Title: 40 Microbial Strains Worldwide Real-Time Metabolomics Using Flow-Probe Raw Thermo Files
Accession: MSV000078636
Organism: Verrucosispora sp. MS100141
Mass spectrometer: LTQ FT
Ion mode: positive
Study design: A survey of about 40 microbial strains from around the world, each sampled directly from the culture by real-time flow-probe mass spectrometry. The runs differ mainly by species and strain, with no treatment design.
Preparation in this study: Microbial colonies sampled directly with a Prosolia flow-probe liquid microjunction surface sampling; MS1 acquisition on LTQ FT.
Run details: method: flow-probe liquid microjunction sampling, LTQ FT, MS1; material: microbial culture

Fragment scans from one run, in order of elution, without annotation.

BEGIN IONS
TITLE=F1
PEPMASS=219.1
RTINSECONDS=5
158.9 100
159.9 3
175.0 3
176.9 17
191.0 3
200.0 5
200.9 19
202.0 10
202.9 12
END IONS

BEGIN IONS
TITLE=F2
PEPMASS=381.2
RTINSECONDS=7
191.0 11
193.0 7
218.9 18
225.9 12
234.9 16
241.9 10
260.0 8
290.9 8
292.1 10
296.0 6
301.1 13
306.2 7
310.0 6
312.0 7
317.1 6
319.0 7
320.0 18
321.0 100
322.1 25
333.9 7
334.5 7
335.1 12
336.1 26
337.1 17
338.0 8
338.9 16
339.9 7
350.2 13
351.1 14
351.9 23
359.5 14
362.1 38
363.1 96
364.0 40
364.8 9
372.2 8
END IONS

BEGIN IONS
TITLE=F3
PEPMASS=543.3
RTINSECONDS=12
321.2 12
363.0 30
375.1 9
381.0 73
382.0 16
395.9 7
404.2 7
410.0 7
422.0 12
423.0 30
430.9 7
441.0 7
451.9 18
452.9 17
453.9 12
460.0 7
461.9 8
467.9 7
471.0 12
481.9 39
483.0 93
484.0 37
497.0 8
498.0 19
499.1 22
500.1 22
500.7 10
511.4 9
512.3 29
513.1 23
513.9 19
515.9 7
523.9 65
525.0 100
526.1 41
527.0 7
END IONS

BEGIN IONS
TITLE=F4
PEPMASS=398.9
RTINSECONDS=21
207.0 10
230.0 8
245.9 6
250.1 7
278.9 28
296.9 6
308.1 12
309.0 18
317.7 7
320.1 6
327.1 7
330.1 8
331.0 9
337.9 48
338.9 59
340.1 11
341.1 6
352.0 6
352.9 15
354.0 27
355.1 55
356.1 27
357.0 21
363.1 10
367.7 33
368.8 43
369.6 14
370.2 8
371.0 12
377.2 7
380.1 99
381.1 100
382.1 51
383.1 10
389.4 27
390.7 7
END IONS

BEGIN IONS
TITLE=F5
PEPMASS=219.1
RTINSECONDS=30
158.9 100
159.9 2
160.9 2
175.0 3
176.0 4
176.9 17
188.9 5
190.9 3
197.9 3
199.9 5
200.8 28
201.9 8
202.9 8
END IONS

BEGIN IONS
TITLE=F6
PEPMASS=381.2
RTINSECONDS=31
191.0 12
192.9 13
201.0 10
212.8 10
219.0 26
223.0 7
225.9 9
235.0 13
237.0 9
248.8 8
260.9 11
280.1 7
283.1 8
290.9 14
308.2 7
319.9 30
321.0 100
322.1 40
335.1 7
336.0 22
337.0 23
338.0 18
339.0 23
339.9 10
344.9 13
350.1 8
350.9 33
351.5 7
352.1 17
354.1 6
362.0 49
363.0 100
364.0 57
365.1 8
371.9 12
372.6 7
END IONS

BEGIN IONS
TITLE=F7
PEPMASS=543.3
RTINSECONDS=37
321.0 9
339.0 10
363.1 28
373.0 8
375.1 10
381.0 54
382.1 10
411.1 9
412.0 8
422.1 10
422.9 35
432.0 7
452.0 13
453.0 21
454.1 11
476.0 7
481.9 46
483.0 100
484.0 38
485.1 9
498.0 16
499.0 16
499.9 15
500.8 15
506.1 8
512.0 26
513.0 40
514.0 11
520.2 8
522.8 7
524.2 48
525.1 81
526.0 40
527.2 8
528.4 9
533.0 9
END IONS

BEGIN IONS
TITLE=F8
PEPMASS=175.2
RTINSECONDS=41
59.7 45
111.8 2
113.9 3
115.8 34
116.8 2
129.9 23
156.9 100
157.9 72
158.9 6
END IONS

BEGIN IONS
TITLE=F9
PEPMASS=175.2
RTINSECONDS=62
59.7 47
111.8 2
113.9 3
115.9 34
129.9 24
156.9 100
157.9 71
158.9 5
END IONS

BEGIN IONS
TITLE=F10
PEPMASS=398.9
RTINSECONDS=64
191.0 6
192.9 7
207.0 40
208.0 7
209.0 8
219.0 7
229.9 21
232.0 11
236.1 7
242.0 8
245.0 7
246.0 25
250.1 7
270.0 7
279.1 27
287.0 8
308.1 9
309.0 16
330.0 13
331.0 12
335.3 6
338.0 24
338.9 35
340.1 8
354.0 21
355.1 53
356.1 25
357.1 9
368.1 7
369.2 15
370.2 12
371.2 7
380.1 86
381.1 100
382.1 58
383.0 10
END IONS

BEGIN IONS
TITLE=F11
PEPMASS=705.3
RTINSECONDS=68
361.9 8
363.0 14
381.1 15
423.0 11
483.0 8
498.9 24
509.1 11
525.1 54
526.1 10
527.1 9
536.0 10
537.1 8
542.2 8
543.1 92
544.2 14
552.0 11
558.1 8
559.1 7
573.1 12
574.1 15
575.1 7
584.1 13
585.0 18
613.9 7
615.1 10
644.0 20
645.0 100
646.2 26
660.0 16
661.1 17
662.1 7
668.1 7
685.7 24
686.2 18
687.1 63
688.1 38
END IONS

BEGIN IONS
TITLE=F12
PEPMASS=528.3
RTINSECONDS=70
184.9 3
305.0 2
347.1 98
348.1 14
349.1 3
365.1 100
366.1 14
367.0 3
407.1 2
437.1 3
467.1 76
468.1 15
469.1 3
509.1 35
510.1 8
511.1 2
END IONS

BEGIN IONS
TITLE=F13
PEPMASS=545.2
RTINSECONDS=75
348.0 14
360.0 23
361.1 15
362.0 12
364.0 11
365.0 100
375.0 34
376.0 50
377.0 32
378.0 18
382.1 18
383.1 18
390.1 12
391.0 26
392.1 12
398.0 10
398.9 17
413.0 15
417.0 10
424.1 12
425.1 11
454.1 10
461.1 14
471.9 11
477.0 10
483.2 22
484.1 38
485.1 43
486.1 17
500.1 23
501.0 28
502.1 19
514.2 11
526.0 54
527.0 85
528.0 57
END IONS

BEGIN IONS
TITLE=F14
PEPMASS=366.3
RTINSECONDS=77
184.9 6
203.0 100
203.9 7
244.9 2
275.0 9
305.0 98
306.0 15
307.0 7
322.9 7
323.9 4
335.1 14
336.0 8
336.9 4
345.5 2
347.0 83
348.0 20
349.1 8
351.0 2
352.1 2
356.0 3
356.6 3
357.3 5
END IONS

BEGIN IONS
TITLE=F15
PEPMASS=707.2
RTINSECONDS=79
365.1 100
645.9 30
647.0 27
648.0 22
659.7 32
661.2 26
662.0 26
667.8 23
670.9 19
671.8 26
675.5 33
676.0 40
676.6 40
677.2 48
677.9 32
679.0 32
680.1 19
680.9 22
682.1 40
683.2 86
684.3 78
685.3 52
686.2 53
687.2 63
688.0 60
688.9 36
689.5 38
690.4 81
691.4 83
692.4 68
693.4 18
694.2 30
695.0 23
696.4 20
697.5 21
698.4 18
END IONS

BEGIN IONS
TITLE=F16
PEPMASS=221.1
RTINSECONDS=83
116.9 8
132.9 6
159.0 15
159.9 9
160.9 9
162.9 11
175.0 16
175.9 30
176.9 41
178.0 14
178.9 13
189.0 8
189.8 15
190.8 24
191.9 22
192.9 31
193.9 20
195.0 9
198.8 11
199.7 14
200.7 10
201.9 29
202.9 100
203.9 27
205.1 19
206.1 18
207.0 18
208.1 9
209.0 10
209.9 6
210.9 17
211.8 36
212.6 14
213.1 7
215.7 8
220.8 16
END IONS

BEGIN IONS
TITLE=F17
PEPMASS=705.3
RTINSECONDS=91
381.2 10
423.1 30
483.0 11
499.0 29
509.2 14
525.1 31
543.1 65
544.1 18
559.2 13
563.5 35
564.6 17
574.0 10
585.0 23
614.1 13
615.0 26
624.1 13
624.9 11
633.2 11
637.1 11
643.6 30
644.2 19
645.0 100
646.0 45
659.0 22
660.0 27
661.1 23
662.0 21
669.0 11
673.8 21
674.6 28
675.2 20
676.0 18
685.6 33
686.2 31
687.1 97
688.1 54
END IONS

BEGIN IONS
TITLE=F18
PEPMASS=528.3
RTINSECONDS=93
184.9 2
305.1 3
347.1 95
348.1 13
349.1 3
365.1 100
366.1 14
367.1 4
407.0 4
437.1 5
467.1 81
468.1 18
469.1 5
497.3 5
498.2 3
509.1 35
510.1 9
511.1 4
END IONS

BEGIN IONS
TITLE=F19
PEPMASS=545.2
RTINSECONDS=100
365.1 47
455.1 18
463.2 23
484.0 63
485.0 92
485.9 51
498.0 17
499.0 30
500.1 40
502.2 21
504.0 24
504.9 25
505.7 21
509.9 17
513.4 35
514.1 85
514.9 100
515.6 58
516.1 22
516.9 18
517.8 16
518.8 20
520.9 20
521.8 21
522.9 20
523.6 18
524.2 44
525.0 40
526.0 86
527.0 83
528.1 46
529.8 21
533.8 17
534.6 22
535.1 27
535.8 43
END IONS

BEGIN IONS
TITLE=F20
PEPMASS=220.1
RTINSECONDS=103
116.9 7
135.0 6
149.0 7
158.9 100
160.0 11
160.9 12
162.9 11
173.0 7
175.0 13
176.0 27
177.0 29
178.0 8
179.0 9
187.9 6
188.9 24
189.9 15
191.0 26
192.0 18
192.9 21
194.9 7
196.9 5
197.8 12
198.7 16
200.8 57
201.9 66
202.9 55
203.9 13
204.8 17
205.5 7
206.1 12
207.6 9
209.9 18
210.8 24
211.7 11
214.0 5
219.9 16
END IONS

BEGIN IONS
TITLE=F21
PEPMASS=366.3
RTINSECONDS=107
115.0 3
184.9 7
202.9 100
203.9 7
245.0 2
275.1 8
293.1 3
305.0 94
306.0 16
307.1 7
320.2 4
321.1 3
322.0 3
322.9 9
324.0 3
324.9 3
335.1 17
336.0 8
336.9 7
344.0 5
344.7 3
345.5 7
346.5 3
347.0 76
348.1 20
349.1 13
350.1 2
350.9 3
351.8 3
352.6 2
353.6 3
356.0 7
356.9 10
357.8 4
END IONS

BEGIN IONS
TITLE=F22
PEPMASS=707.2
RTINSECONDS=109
365.1 100
375.4 19
411.3 16
433.4 13
564.5 10
565.4 28
566.4 10
616.0 9
617.0 14
618.0 10
645.6 31
646.3 16
647.0 30
647.9 22
660.9 19
661.5 11
662.1 18
663.1 19
666.4 13
670.8 14
671.7 18
675.3 17
676.2 44
677.1 26
677.7 17
678.2 14
682.6 12
683.5 13
684.3 18
685.9 10
686.7 19
687.8 58
688.8 35
689.7 55
690.7 20
693.3 11
END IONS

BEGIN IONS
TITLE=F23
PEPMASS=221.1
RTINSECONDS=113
72.9 6
133.0 4
136.9 4
151.0 4
159.0 6
160.0 3
160.9 9
162.9 11
175.0 9
176.0 13
177.0 16
178.0 7
178.9 10
188.9 6
190.0 8
190.8 27
191.9 10
193.0 20
193.9 9
194.9 6
199.0 8
199.8 9
200.4 4
202.0 14
202.9 100
203.9 17
205.0 13
206.1 14
207.0 13
207.9 3
208.8 5
210.8 9
211.8 19
212.6 6
216.1 3
220.9 10
END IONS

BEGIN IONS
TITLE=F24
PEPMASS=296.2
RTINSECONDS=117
103.9 82
193.0 22
211.1 13
219.1 12
221.1 17
225.0 18
237.0 57
239.0 13
247.0 19
250.2 15
251.1 25
252.0 20
253.0 22
255.0 15
259.1 13
265.2 45
266.0 42
267.0 37
268.0 23
269.1 28
273.7 14
274.7 52
275.6 23
277.0 58
278.0 100
278.9 66
280.0 18
281.0 30
281.9 21
282.8 19
283.7 19
286.0 20
286.5 42
287.0 42
287.9 32
295.9 20
END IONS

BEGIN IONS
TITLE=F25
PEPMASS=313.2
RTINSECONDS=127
94.9 6
109.0 6
239.1 6
242.1 4
253.1 22
254.1 6
257.2 13
266.2 6
267.1 7
268.0 6
269.0 9
270.0 8
271.0 15
272.0 4
277.1 4
281.9 18
282.9 32
283.9 18
285.0 18
286.0 9
289.9 4
290.7 13
291.8 22
292.9 13
294.1 17
294.9 53
296.2 100
297.3 13
298.3 12
299.0 4
299.5 5
300.2 8
303.0 14
303.8 20
304.8 19
305.8 4
END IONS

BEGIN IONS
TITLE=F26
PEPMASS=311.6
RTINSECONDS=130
94.9 17
97.0 14
107.0 15
109.0 13
111.0 14
120.9 22
135.0 29
149.0 20
163.1 14
247.2 16
251.0 17
253.0 10
265.2 15
266.1 17
267.0 16
268.1 14
268.9 15
280.7 39
281.4 17
281.9 31
282.8 14
283.3 10
284.0 12
289.1 21
289.8 28
290.8 38
292.9 100
294.0 56
295.0 14
295.9 13
296.9 23
298.6 16
299.7 18
301.9 43
302.7 39
303.7 11
END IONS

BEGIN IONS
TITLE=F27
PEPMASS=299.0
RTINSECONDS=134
196.9 5
227.0 14
238.0 7
238.8 25
239.9 5
241.0 8
243.1 8
253.0 15
254.0 16
255.1 12
256.0 11
256.9 11
263.1 5
266.1 6
267.9 22
268.9 30
270.0 19
271.0 34
271.9 11
276.0 5
276.8 19
277.9 27
280.1 46
281.0 100
282.2 35
283.1 11
284.0 22
285.1 13
286.1 14
287.2 8
288.0 5
288.9 24
289.9 41
290.8 9
292.6 6
298.9 16
END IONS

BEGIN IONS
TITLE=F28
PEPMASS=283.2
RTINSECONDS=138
151.9 24
153.9 30
162.9 11
180.9 7
192.0 6
192.8 22
200.9 8
211.0 7
212.1 4
219.1 4
221.0 4
222.0 8
222.9 19
224.1 4
225.0 4
237.0 12
238.1 9
239.0 11
240.0 8
241.0 6
251.9 15
252.9 35
253.8 14
255.0 11
256.0 5
260.9 7
261.7 12
264.0 25
265.0 100
266.0 39
267.0 35
268.1 15
273.0 19
273.8 19
274.6 6
283.0 4
END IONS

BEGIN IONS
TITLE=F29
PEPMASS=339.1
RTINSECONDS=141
158.9 8
193.0 5
209.9 4
278.2 5
278.9 8
293.1 11
294.1 5
295.0 6
296.0 3
309.0 2
310.0 2
320.1 13
321.0 100
322.0 27
323.1 4
END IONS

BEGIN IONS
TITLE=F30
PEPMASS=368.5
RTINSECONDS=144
203.0 11
204.0 5
205.0 16
206.0 4
207.0 13
216.0 4
249.0 4
256.1 6
257.0 5
279.1 4
297.0 4
306.1 5
307.1 28
308.0 19
309.0 19
323.1 14
324.0 22
325.0 30
326.1 8
327.1 9
332.1 9
333.1 5
337.4 10
338.0 9
338.9 16
339.9 9
340.8 9
346.2 6
347.1 6
349.1 44
350.0 76
351.1 100
352.2 12
358.8 9
359.6 6
360.1 5
END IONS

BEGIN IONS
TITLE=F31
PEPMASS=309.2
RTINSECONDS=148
174.0 3
175.0 10
176.0 11
177.0 10
191.9 8
195.0 3
204.9 4
225.1 5
235.1 3
247.0 3
248.1 3
248.9 6
264.0 5
265.0 7
266.1 4
267.0 2
273.1 15
279.0 3
280.1 3
281.1 3
282.1 3
290.0 17
291.1 100
292.1 12
293.1 4
END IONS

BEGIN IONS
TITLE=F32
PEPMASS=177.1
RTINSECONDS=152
59.8 22
60.8 9
62.8 2
115.9 7
116.9 17
118.0 3
130.0 4
130.9 12
132.9 8
133.9 3
148.0 3
148.8 13
149.9 2
157.0 2
158.0 65
158.9 100
159.8 81
160.8 8
END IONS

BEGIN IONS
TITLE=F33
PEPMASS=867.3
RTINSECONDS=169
525.1 9
543.1 13
584.1 10
585.2 8
687.2 27
691.4 7
692.2 6
705.1 73
706.1 17
720.0 9
721.0 6
735.1 18
736.0 10
746.1 11
747.1 9
775.4 12
777.1 10
793.1 8
801.2 7
805.3 6
806.1 18
807.1 100
808.1 24
819.4 7
820.1 7
821.3 12
823.0 17
831.0 10
835.9 13
843.3 7
847.5 14
848.2 32
849.2 68
850.3 15
851.6 8
856.5 7
END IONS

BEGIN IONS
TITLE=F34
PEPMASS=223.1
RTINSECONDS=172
139.0 3
150.9 4
162.9 19
164.9 7
167.0 4
177.0 10
178.0 16
179.0 16
180.0 6
181.0 20
182.0 4
186.9 7
192.0 7
192.9 19
193.9 19
194.9 32
195.9 14
196.9 6
198.9 7
200.8 4
201.8 20
202.7 7
203.9 27
204.9 100
205.9 30
207.0 11
208.0 12
208.9 4
209.7 4
210.8 8
212.9 9
213.8 22
214.5 8
215.1 3
217.0 3
222.9 9
END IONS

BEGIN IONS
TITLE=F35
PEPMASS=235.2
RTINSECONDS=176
102.8 3
148.9 6
173.9 3
174.8 100
176.0 6
177.0 4
189.0 3
190.0 4
191.0 6
191.9 12
192.9 27
194.0 3
204.0 3
204.9 4
205.9 6
207.0 15
208.0 5
208.9 3
213.9 4
216.0 13
216.9 45
217.9 20
218.9 11
220.0 4
221.0 3
222.7 2
225.0 6
225.9 8
226.8 2
234.9 4
END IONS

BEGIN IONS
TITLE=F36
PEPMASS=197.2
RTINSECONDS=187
136.8 8
138.0 8
151.8 13
152.9 5
153.8 6
154.8 8
167.0 2
167.9 5
168.9 8
170.0 4
177.9 5
178.9 100
179.9 15
180.9 19
182.0 3
182.9 3
187.2 2
188.7 3
END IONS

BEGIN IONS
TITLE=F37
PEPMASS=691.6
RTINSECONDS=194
347.0 13
348.1 13
365.1 19
366.1 19
367.2 9
377.4 6
509.1 52
510.2 83
511.1 23
527.2 38
528.2 87
529.2 24
570.1 7
571.1 8
600.2 13
601.1 11
602.1 6
609.0 6
617.9 7
625.6 7
629.1 12
630.2 100
631.2 44
632.1 17
645.0 8
646.1 14
647.2 8
648.1 7
655.2 5
660.0 15
660.6 9
661.2 12
662.0 12
672.2 50
673.2 37
674.2 13
END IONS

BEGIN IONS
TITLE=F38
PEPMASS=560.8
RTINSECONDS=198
339.0 17
398.9 14
440.9 60
470.2 21
471.0 44
478.9 23
479.9 15
494.0 14
499.1 41
500.1 100
501.1 97
513.9 17
515.0 35
516.1 49
517.1 29
518.1 22
519.0 13
520.8 15
522.2 16
525.2 14
529.0 24
529.6 47
530.1 51
530.7 47
531.4 63
537.0 14
538.0 18
539.7 18
541.1 57
542.1 98
543.1 93
544.1 35
545.1 16
550.4 31
551.3 30
552.4 14
END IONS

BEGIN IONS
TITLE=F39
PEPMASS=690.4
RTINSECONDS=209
347.1 20
348.1 3
365.1 31
366.2 4
407.0 3
467.0 4
509.1 100
510.1 20
511.1 5
526.7 3
527.2 94
528.1 21
529.1 6
569.2 4
599.1 6
600.0 3
628.6 2
629.2 78
630.2 22
631.2 7
644.0 2
645.1 3
658.8 4
659.5 5
660.6 3
671.2 30
672.2 10
673.1 5
END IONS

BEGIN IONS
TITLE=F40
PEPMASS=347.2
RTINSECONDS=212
136.0 14
184.9 100
245.0 13
257.0 19
265.0 31
266.0 13
275.0 16
286.0 19
286.9 36
288.0 16
301.0 12
302.0 26
303.0 18
304.0 30
305.0 19
306.0 11
316.0 28
316.9 52
317.9 37
319.0 14
320.0 11
324.8 18
325.5 17
326.2 16
328.0 72
329.0 94
330.0 60
331.1 20
332.2 11
332.8 12
333.5 11
334.1 12
337.1 30
337.8 35
338.8 43
346.9 11
END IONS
